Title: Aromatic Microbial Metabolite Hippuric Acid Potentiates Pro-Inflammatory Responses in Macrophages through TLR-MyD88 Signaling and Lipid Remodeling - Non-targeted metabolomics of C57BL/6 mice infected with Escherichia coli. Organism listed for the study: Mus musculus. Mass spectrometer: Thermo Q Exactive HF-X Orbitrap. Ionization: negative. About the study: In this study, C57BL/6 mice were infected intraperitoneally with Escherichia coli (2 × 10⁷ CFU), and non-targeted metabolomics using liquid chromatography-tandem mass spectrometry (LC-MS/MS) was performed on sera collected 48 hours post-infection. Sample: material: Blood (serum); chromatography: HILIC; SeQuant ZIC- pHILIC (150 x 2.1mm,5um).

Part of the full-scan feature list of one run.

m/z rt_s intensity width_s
175.963 680 1.1e5 17
168.030 680 9.5e4 65
157.123 682 5.4e6 10
219.175 682 4.2e6 6
171.139 682 2.0e6 113
351.924 682 1.3e6 118
534.871 682 4.3e5 132
728.798 682 2.0e5 11
80.965 682 1.7e5 4
184.961 682 1.0e5 10
115.076 683 5.8e6 8
726.796 683 3.4e6 157
166.994 683 9.3e5 311
158.925 683 1.9e5 18
348.817 683 1.6e5 54
239.060 683 1.4e5 38
230.876 683 1.2e5 44
87.045 684 4.1e6 22
94.990 684 1.8e6 12
157.949 684 5.1e5 21
334.340 684 1.1e5 39
350.973 684 9.2e4 78
73.029 685 2.6e6 11
191.020 685 2.1e6 16
174.960 685 1.1e6 27
358.907 685 7.9e5 282
78.959 686 3.8e6 6
154.966 686 8.7e5 33
274.878 686 1.9e5 12
374.887 686 9.0e4 26
527.889 687 4.7e5 68
80.965 687 2.0e5 7
123.902 687 9.9e4 19
357.910 688 2.6e5 148
802.805 688 2.2e5 29
350.866 688 9.4e4 74
121.029 689 4.9e6 13
219.175 689 4.3e6 8
176.961 689 2.3e6 4
93.001 689 9.1e5 56
156.930 689 1.4e5 37
115.076 691 5.6e6 7
813.796 691 2.6e5 39
86.975 692 5.7e6 10
78.959 692 3.4e6 7
96.970 692 3.3e6 6
645.815 692 9.4e4 15
219.175 693 4.6e6 6
176.961 693 2.0e6 77
175.000 693 1.3e5 32
307.876 693 9.3e4 19
183.139 693 8.9e4 6
129.092 694 2.9e6 9
94.990 694 1.4e6 18
350.933 694 3.3e5 21
432.835 694 2.1e5 24
638.813 694 1.8e5 30
86.975 695 5.1e6 20
305.876 695 2.3e5 17
616.760 695 1.2e5 8
814.779 695 1.1e5 9
725.814 696 2.7e5 16
625.858 696 1.1e5 49
612.759 697 3.2e5 11
337.832 697 9.1e4 12
121.029 698 5.0e6 7
78.959 698 3.1e6 6
171.139 698 2.0e6 16
538.858 698 2.1e5 8
336.833 698 1.4e5 12
812.813 698 9.8e4 41
115.076 700 5.8e6 12
101.061 700 5.3e6 12
219.176 700 4.7e6 14
87.045 700 4.2e6 132
129.092 700 2.9e6 10
570.802 700 9.4e4 33
217.894 700 9.4e4 11
461.867 701 1.3e5 17
80.965 702 2.3e5 28
174.835 702 1.3e5 15
728.798 703 2.4e5 45
174.984 703 1.0e5 48
608.267 704 1.2e5 12
315.861 704 1.1e5 35
163.077 704 9.2e4 14
84.009 705 2.8e6 11
344.320 705 1.4e6 25
343.322 705 4.1e5 17
121.066 705 1.1e5 30
73.029 706 2.6e6 6
174.961 706 1.0e6 19
326.846 706 4.0e5 14
174.914 706 1.4e5 11
101.061 707 5.8e6 12
432.302 707 1.8e5 20
381.285 707 1.4e5 35
325.848 707 1.2e5 10
129.092 709 2.9e6 6
343.821 709 3.6e5 24
350.933 709 2.6e5 19
196.915 709 1.5e5 25
284.268 709 1.0e5 37
372.280 709 9.2e4 17
326.348 710 1.0e5 24
394.837 711 2.5e5 77
901.778 711 1.9e5 61
317.860 711 1.1e5 12
152.035 712 8.3e5 626
345.318 712 1.9e5 27
174.970 713 2.1e5 36
248.877 713 9.6e4 21
520.284 713 9.6e4 12
327.844 713 9.5e4 26
129.092 715 2.8e6 6
158.893 715 2.4e5 14
475.801 715 2.2e5 15
480.803 715 1.4e5 17
474.800 715 1.3e5 15
651.766 715 1.0e5 19
299.837 715 9.3e4 10
160.893 716 4.0e5 12
159.894 716 3.9e5 12
156.895 716 3.8e5 11
161.894 716 2.7e5 11
472.802 716 2.2e5 10
143.035 716 9.4e4 50
652.765 716 9.3e4 15
162.893 718 5.3e5 17
654.765 718 1.2e5 19
219.175 719 5.1e6 79
86.975 719 4.2e6 24
129.092 719 2.8e6 5
478.801 719 3.1e5 15
164.895 719 2.3e5 14
476.800 719 2.1e5 15
302.836 719 1.5e5 14
477.801 719 1.4e5 15
526.895 719 9.1e4 30
350.933 720 2.7e5 16
311.169 720 1.0e5 16
653.767 720 9.2e4 6
171.139 721 2.2e6 24
174.961 721 9.4e5 39
121.029 722 4.9e6 19
145.123 722 1.4e5 27
101.061 723 5.4e6 7
78.959 723 2.5e6 33
801.823 723 2.4e5 15
84.009 724 2.9e6 8
550.831 724 1.1e6 258
178.884 724 2.5e5 78
594.838 724 1.6e5 16
274.891 724 1.4e5 12
115.076 726 5.8e6 10
101.061 726 5.7e6 26
129.092 726 3.1e6 8
116.928 726 1.4e6 14
115.040 726 9.1e5 316
256.872 726 8.3e5 109
276.886 726 3.5e5 230
564.842 726 1.6e5 16
294.916 726 9.4e4 36
184.961 726 9.3e4 49
93.035 727 5.7e6 72
450.846 727 3.1e5 62
825.769 727 2.0e5 11
450.876 727 1.6e5 49
73.029 729 2.8e6 24
226.860 729 9.5e4 25
394.884 730 1.2e5 17
143.108 733 5.8e6 12
115.076 733 5.6e6 5
129.092 733 2.9e6 10
89.024 733 1.2e6 28
335.849 735 1.1e5 26
649.805 735 1.0e5 29
551.832 735 9.9e4 8
610.798 735 9.3e4 65
130.051 735 9.2e4 14
121.029 736 4.7e6 5
350.933 736 2.4e5 23
112.040 736 1.0e5 8
199.134 736 8.9e4 17
241.848 739 1.5e5 63
814.778 740 1.3e5 32
96.970 741 2.0e6 8
174.938 741 3.6e5 65
394.884 741 1.3e5 14
157.123 744 5.8e6 9
115.076 744 5.5e6 14
174.953 744 8.2e5 10
94.991 744 8.2e5 5
327.840 744 3.3e5 30
350.911 744 2.6e5 15
274.876 744 1.3e5 7
116.928 745 1.5e6 14
180.900 745 1.0e5 81
197.895 746 1.2e5 50
258.851 746 9.1e4 9
129.092 747 2.9e6 11
156.950 747 2.2e5 60
68.721 747 1.8e5 260
748.778 747 1.8e5 25
336.845 747 1.8e5 17
68.722 747 1.5e5 230
159.103 747 9.1e4 56
121.029 748 4.9e6 26
275.882 748 2.3e6 229
171.139 748 2.0e6 10
89.024 748 1.2e6 16
272.888 748 9.6e5 229
276.880 748 5.7e5 229
350.908 748 2.6e5 44
625.858 748 1.1e5 15
101.061 749 4.8e6 9
86.975 749 3.3e6 32
156.943 750 2.3e5 12
209.009 750 1.3e5 9
96.970 751 1.9e6 9
174.953 751 7.6e5 9
157.123 753 5.8e6 5
350.933 753 2.4e5 43
93.001 754 9.9e5 46
174.961 754 8.4e5 114
824.786 754 1.1e5 20
93.035 755 5.2e6 7
724.817 755 1.1e5 17
84.009 756 2.8e6 12
78.959 756 2.1e6 9
157.123 757 5.7e6 8
637.832 757 2.0e5 37
84.009 759 2.5e6 5
96.970 759 1.8e6 20
171.139 760 2.1e6 11
116.928 760 1.5e6 10
101.061 763 5.4e6 14
129.092 763 2.9e6 10
73.029 765 2.9e6 14
93.035 766 5.6e6 29
813.796 766 2.1e5 10
393.876 766 1.6e5 16
758.769 766 9.0e4 38
178.051 768 1.3e5 310
78.959 770 1.9e6 9
174.976 770 2.7e5 34
171.139 771 1.9e6 3
342.316 771 2.5e5 27
610.798 771 1.0e5 27
115.076 772 5.5e6 20
84.009 772 2.6e6 12
89.024 772 1.2e6 46
172.958 772 1.1e5 8
560.840 772 9.0e4 5
176.961 773 1.3e6 102
93.035 774 5.7e6 30
101.061 774 5.6e6 18
171.139 775 2.3e6 40
166.051 775 4.2e5 667
156.950 775 1.9e5 26
115.076 776 5.3e6 7
73.029 776 2.8e6 37
84.009 776 2.6e6 6
78.959 776 1.8e6 6
112.937 776 6.0e5 15
350.933 776 2.1e5 35
288.901 776 1.4e5 10
441.112 776 1.0e5 52
550.871 777 9.8e4 27
350.938 779 9.6e4 10
116.928 781 1.2e6 5
196.976 781 2.0e5 11
84.009 782 2.6e6 7
78.959 782 1.8e6 6
129.092 784 2.7e6 11
116.928 784 1.4e6 24
274.891 784 1.3e5 26
157.123 785 5.7e6 6
350.908 785 2.2e5 12
143.108 786 5.5e6 7
115.076 786 5.3e6 7
137.036 788 1.1e5 52
174.970 789 1.8e5 27
430.836 789 9.0e4 11
281.249 790 1.1e5 7
143.108 791 5.4e6 6
115.076 791 5.2e6 7
648.822 791 1.3e5 32
129.092 794 3.0e6 10
96.970 794 1.8e6 21
174.953 794 8.3e5 25
115.076 797 5.3e6 5
86.975 797 2.6e6 8
120.971 797 9.3e4 17
89.024 799 1.1e6 16
350.911 799 2.0e5 6
436.884 799 1.5e5 108
350.908 801 2.3e5 28
392.877 802 2.8e6 264
86.975 802 2.4e6 18
434.833 805 2.5e5 142
121.029 806 4.8e6 14
350.933 806 2.1e5 23
274.891 806 9.8e4 17
143.108 807 5.5e6 41
115.076 807 5.5e6 17
561.822 807 1.0e5 42
452.844 808 1.5e5 36
116.928 809 1.4e6 12
174.937 809 1.9e5 10
403.833 809 1.7e5 6
129.092 810 2.7e6 26
93.001 811 9.8e5 9
549.849 811 2.5e5 26
212.075 811 1.2e5 17
560.840 811 1.0e5 24
73.030 812 2.7e6 5
724.834 812 3.3e5 140
174.976 812 2.6e5 20
582.805 812 1.9e5 62
111.020 812 1.1e5 71
216.925 814 3.1e5 200
93.035 815 5.5e6 23
101.061 815 5.4e6 35
78.959 815 1.7e6 12
121.029 816 4.7e6 14
174.938 816 2.6e5 67
174.970 816 1.2e5 33
89.024 817 1.1e6 6
174.952 817 7.4e5 29
153.112 817 1.8e5 12
235.923 817 1.3e5 33
87.045 818 3.7e6 5
638.814 819 1.4e5 21
350.936 820 1.8e5 14
274.891 820 1.1e5 26
116.929 821 1.3e6 5
93.035 823 5.4e6 7
171.139 823 2.2e6 34
96.970 824 1.5e6 10
89.024 824 1.1e6 19
350.911 825 1.8e5 7
78.959 826 1.6e6 9
86.975 827 2.3e6 5
154.087 827 9.4e4 78
87.045 828 4.0e6 26
93.001 828 1.0e6 32
174.952 828 7.5e5 24
174.975 828 2.6e5 25
350.908 828 2.3e5 15
274.873 828 1.3e5 62
127.040 828 1.2e5 95
86.975 829 2.2e6 5
116.928 829 1.5e6 19
227.072 829 9.0e4 77
196.939 830 1.7e6 186
373.906 830 9.3e4 14
219.176 832 4.8e6 49
96.970 836 1.4e6 12
538.857 836 1.4e5 6
584.800 836 9.0e4 11
101.061 837 5.5e6 28
121.029 837 4.7e6 26
73.029 837 2.9e6 12
129.092 838 2.9e6 16
78.959 838 1.5e6 12
174.970 838 1.7e5 32
801.823 838 1.5e5 35
350.908 840 2.1e5 36
174.975 840 2.1e5 11
135.081 840 1.3e5 82
192.911 840 9.1e4 43
156.943 841 1.9e5 21
174.965 841 1.5e5 26
183.113 843 1.5e6 7
636.849 843 1.1e5 10
174.952 844 6.5e5 10
312.901 845 2.2e5 86
711.006 846 1.3e5 12
156.950 847 1.8e5 35
113.061 847 1.6e5 173
129.092 849 2.8e6 10
116.928 849 1.5e6 8
535.041 849 1.5e5 12
101.061 850 4.9e6 8
219.175 850 4.8e6 34
78.959 850 1.5e6 14
166.994 850 9.1e5 143
274.891 850 1.2e5 9
73.029 851 2.6e6 6
244.908 851 2.2e5 259
295.021 852 1.7e5 12
737.788 852 1.5e5 19
88.048 853 2.0e5 275
111.045 853 1.1e5 19
84.009 855 2.9e6 23
408.836 855 1.4e5 122
564.831 856 1.8e5 124
163.073 856 1.3e5 63
274.891 856 1.3e5 5
